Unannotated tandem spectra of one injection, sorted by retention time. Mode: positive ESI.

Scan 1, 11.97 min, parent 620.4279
strong (>30%): 618.4123 620.4280
medium (5-30%): 193.1997 282.3198 289.1713 295.1550 332.2351 365.1708 366.2456 498.6651 537.4521 617.3734 617.4130 618.5068

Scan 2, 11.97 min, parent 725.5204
strong (>30%): 662.4374 686.4316 725.5142
medium (5-30%): 119.0889 120.0891 143.0055 214.1544 226.9556 243.1724 311.2226 681.4731 682.4592 685.4419 721.4709

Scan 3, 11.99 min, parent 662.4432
strong (>30%): 662.4405
medium (5-30%): 158.9632 179.0730 184.9092 226.9573 311.2978 359.2036 436.2048 437.2128 438.2290 495.2500 619.4187 620.4263 622.4324

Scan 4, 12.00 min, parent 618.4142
strong (>30%): 618.4091
medium (5-30%): 108.0814 112.1131 221.1114 251.1270 258.1477 295.2251 305.1789 379.1957 379.2523 389.2470 408.0934 537.4257 616.3959

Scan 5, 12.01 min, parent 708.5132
strong (>30%): 495.2687 496.2701 551.3287 663.4547 664.4582 708.5108
medium (5-30%): 226.9530 379.1895 439.2060 440.2059 497.2656 552.3318 607.3918 637.4167

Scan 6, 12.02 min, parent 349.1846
strong (>30%): 349.1827
medium (5-30%): 184.0011 226.9576 344.1414 347.1544 347.2441 347.2744

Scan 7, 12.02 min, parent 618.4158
strong (>30%): 618.4135
medium (5-30%): 199.1290 220.1405 221.1190 277.2108 282.3192 304.1924 365.1753 540.3273 551.8471 600.4772 615.4885 616.3945 616.4690

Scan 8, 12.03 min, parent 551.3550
strong (>30%): 508.5439 509.5457 551.3568
medium (5-30%): 254.2874 256.2646 284.3025 430.4478 481.2662 509.3179 510.5490 548.3434 548.8311 549.3078 549.5633

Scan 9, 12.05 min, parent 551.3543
strong (>30%): 508.5450 509.5475 551.3492
medium (5-30%): 231.2138 243.0830 282.3115 298.3510 422.9123 465.2341 482.2705 503.2678 508.4153 508.6183 510.5515

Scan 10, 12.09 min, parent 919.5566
strong (>30%): 257.0987 919.5546
medium (5-30%): 226.9543 257.1370 258.1005 259.0761 261.1305 476.2545 591.2584 592.2585 595.2290 677.2922 678.3002 685.4252

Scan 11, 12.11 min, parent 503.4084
strong (>30%): 245.9138 252.9362 275.2768 357.2730 371.2462 403.8384 437.3347 438.3742 463.9198 466.5215 467.0633 470.0966 500.4655 501.4512

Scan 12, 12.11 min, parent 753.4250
strong (>30%): 685.5974 686.6022
medium (5-30%): 226.9998 448.0065 582.4753 618.5660 619.5507 620.5807 687.6136 696.9359 709.5661 750.5318 751.6320 751.7162

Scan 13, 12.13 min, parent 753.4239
strong (>30%): 685.7682 686.7692
medium (5-30%): 94.1093 159.0402 227.0623 431.1216 618.7064 620.7285 688.7431 709.7177 711.7388 749.8777 750.9041 751.8893

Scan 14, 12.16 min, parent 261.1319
strong (>30%): 58.9603 135.0334 148.1795 259.2061 259.2810

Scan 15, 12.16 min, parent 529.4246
strong (>30%): 227.0607 481.7475 527.5461 527.6006 527.6638
medium (5-30%): 159.0412 161.1720 254.7686 291.2651 353.2370 395.4289 481.6553 526.5906 527.1132

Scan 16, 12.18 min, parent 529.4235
strong (>30%): 227.0609 363.1147 481.7484 482.7496 526.5370 527.5508
medium (5-30%): 91.0235 99.0521 438.1104 452.0108 481.8033 486.5822 527.0788 527.5934

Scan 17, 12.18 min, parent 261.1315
strong (>30%): 175.9333 189.0737 220.2050 247.2431 259.1717 259.2346 259.2775

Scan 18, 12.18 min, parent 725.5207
strong (>30%): 685.7667 686.7704
medium (5-30%): 687.7736
weak (<5%): 131.0519 159.0402 227.0590 431.1317 657.6721 688.7729 703.7545 721.8423 723.8553 723.9014 723.9516

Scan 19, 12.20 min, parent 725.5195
strong (>30%): 685.7625 686.7711
medium (5-30%): 687.7743 688.7714 722.8473
weak (<5%): 227.0587 259.2676 302.3760 470.1636 624.8869 627.5869 679.8378 721.8547 723.8472

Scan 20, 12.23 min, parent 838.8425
strong (>30%): 159.0416 227.0608
medium (5-30%): 173.1637 273.1121 295.0857 431.1208 499.1416 567.1669 583.5374 632.7379 637.7100 703.2041 757.8999 835.7029

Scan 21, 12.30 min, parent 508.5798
strong (>30%): 508.5784
medium (5-30%): 217.1093 228.2243 245.1101 248.0665 256.2590 256.2972 257.2720 304.9040 326.3453 371.1620 437.2290 439.1546 467.4971

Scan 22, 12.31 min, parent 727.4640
strong (>30%): 685.4368 686.4455 727.4580
medium (5-30%): 173.0856 295.1519 319.1410 453.3637 456.9430 593.3842 594.9176 657.3589 688.4582 723.5603 725.6951

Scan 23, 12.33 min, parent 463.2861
strong (>30%): 158.9636 226.9518
medium (5-30%): 228.9143 325.0406 342.9080 363.1738 393.2038 394.2088 417.9771 419.3208 443.3331 461.2188 461.2689 461.3151

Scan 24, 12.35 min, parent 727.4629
strong (>30%): 685.4329 727.4572
medium (5-30%): 115.0395 226.9505 320.8767 546.8198 592.8024 595.0383 620.4236 664.4581 686.4370 700.5701 723.5649 725.4909

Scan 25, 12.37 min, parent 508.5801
strong (>30%): 508.5793
medium (5-30%): 166.0954 210.2182 256.2663 265.9580 349.1717 371.1588 389.2413 437.2482 438.2456 464.5196 466.4922 503.4842 505.8091

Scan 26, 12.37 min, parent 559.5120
strong (>30%): 270.9710 277.1319 298.3083 307.1869 318.3084 428.7214 469.3189 491.2593 516.5135 527.2935 529.3062 556.5200 557.4496 557.5359

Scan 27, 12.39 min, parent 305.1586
strong (>30%): 305.1579
medium (5-30%): 181.1552 211.0029 213.1040 303.1022 303.1378

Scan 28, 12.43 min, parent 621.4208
strong (>30%): 619.4088 621.4216
medium (5-30%): 158.9619 226.9486 264.1653 317.0592 340.3574 379.1905 393.1991 422.8757 451.2142 576.5267 618.4167 619.5544

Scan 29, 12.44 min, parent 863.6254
strong (>30%): 859.5282 863.6245
medium (5-30%): 216.9249 226.9525 251.1420 305.1617 352.3007 511.8679 556.8611 588.8829 754.4063 792.5901 824.4946 860.6825

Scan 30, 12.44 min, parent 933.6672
strong (>30%): 933.6649
medium (5-30%): 226.9504 243.0707 335.2246 442.3842 620.4196 629.4711 634.8840 636.2961 664.4518 665.4608 675.5591 689.5927 931.6479

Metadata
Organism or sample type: Cyanobacteria
Acquired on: maXis
Preparation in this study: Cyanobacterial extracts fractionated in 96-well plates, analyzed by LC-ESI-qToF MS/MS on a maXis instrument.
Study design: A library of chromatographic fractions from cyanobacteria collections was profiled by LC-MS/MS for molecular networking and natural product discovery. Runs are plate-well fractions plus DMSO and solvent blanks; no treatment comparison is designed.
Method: LC-ESI-qToF MS/MS, maXis
Dataset: Cyanobacteria
